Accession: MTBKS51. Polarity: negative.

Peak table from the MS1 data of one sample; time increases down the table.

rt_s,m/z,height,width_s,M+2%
1101,612.719,5.1e0,4,-
1102,656.686,7.3e0,3,-
1102,493.711,7.1e0,4,-
1102,147.940,6.1e0,4,-
1102,504.696,5.1e0,4,-
1102,145.936,2.2e1,11,-
1102,537.695,1.2e1,6,-
1102,346.796,6.0e0,3,-
1102,555.663,3.0e0,4,-
1103,262.863,3.4e1,18,-
1103,115.923,7.1e0,8,-
1103,572.720,5.1e0,4,-
1103,252.827,4.1e0,4,-
1103,218.873,2.9e1,9,-
1104,103.921,2.1e1,19,-
1104,159.900,1.2e1,5,-
1104,537.710,7.1e0,4,-
1105,152.896,2.2e1,5,-
1105,422.808,1.1e1,6,-
1106,116.927,1.5e1,7,-
1107,307.854,3.1e1,4,-
1107,217.861,4.3e1,7,-
1107,188.940,6.0e0,4,-
1107,436.721,5.1e0,5,-
1107,434.710,5.1e0,5,-
1108,352.850,2.2e1,6,-
1108,469.795,1.8e1,3,-
1108,152.900,1.9e1,7,-
1108,186.879,1.1e1,6,-
1108,105.940,9.1e0,4,-
1108,176.859,8.1e0,4,-
1108,479.742,6.1e0,5,-
1108,718.643,5.1e0,5,-
1108,188.933,5.1e0,4,-
1109,218.870,2.9e1,8,-
1109,145.933,1.6e1,5,-
1109,158.893,7.1e0,4,-
1110,219.870,7.1e0,4,-
1110,188.933,5.1e0,4,-
1110,137.011,5.2e1,20,-
1110,101.948,1.0e1,4,-
1110,174.962,4.1e0,6,-
1110,303.792,4.1e0,4,-
1111,541.708,1.5e1,6,-
1111,440.809,5.1e0,4,-
1111,128.934,4.1e0,5,-
1111,142.890,4.1e0,4,-
1111,116.932,1.6e1,9,-
1111,118.996,5.1e0,4,-
1111,687.657,3.0e0,3,-
1112,455.782,6.1e0,4,-
1113,152.896,1.5e1,5,-
1113,586.705,6.1e0,5,-
1113,162.895,1.8e1,12,-
1113,162.983,1.7e1,11,-
1113,416.801,7.1e0,8,-
1113,575.650,2.0e0,4,-
1114,186.876,7.1e0,2,-
1114,138.011,4.1e0,3,-
1114,146.893,9.2e0,7,-
1114,188.941,4.1e0,3,-
1114,183.874,4.1e0,4,-
1114,429.823,3.0e0,5,-
1115,117.936,8.1e0,4,-
1115,101.954,8.1e0,6,-
1115,525.741,6.1e0,4,-
1115,537.710,5.1e0,6,-
1115,436.731,3.0e0,4,-
1115,190.929,5.1e1,4,-
1115,116.927,1.1e1,7,-
1115,130.889,8.1e0,8,-
1115,136.910,8.1e0,7,-
1115,147.943,4.1e0,3,-
1115,721.652,2.0e0,7,-
1115,489.799,2.0e0,4,-
1116,101.945,8.1e0,5,-
1116,105.935,8.1e0,14,-
1116,625.645,3.9e0,4,-
1116,764.554,2.0e0,4,-
1117,233.893,3.0e0,4,-
1117,460.720,3.0e0,5,-
1117,684.661,2.0e0,5,-
1117,703.649,2.0e0,3,-
1117,146.939,4.0e1,8,-
1117,457.789,1.0e1,4,-
1118,420.780,1.6e1,4,-
1118,424.792,1.0e1,3,-
1118,576.684,8.1e0,6,-
1118,261.883,7.7e0,4,-
1118,168.894,5.1e0,5,-
1118,456.750,4.1e0,6,-
1118,112.990,3.1e0,3,-
1118,307.856,2.8e1,6,-
1118,340.865,4.7e0,3,-
1118,543.677,3.0e0,4,-
1119,533.758,4.1e0,3,-
1119,206.973,2.1e1,9,-
1119,496.724,7.1e0,7,-
1119,130.893,5.1e0,7,-
1120,492.726,8.1e0,4,-
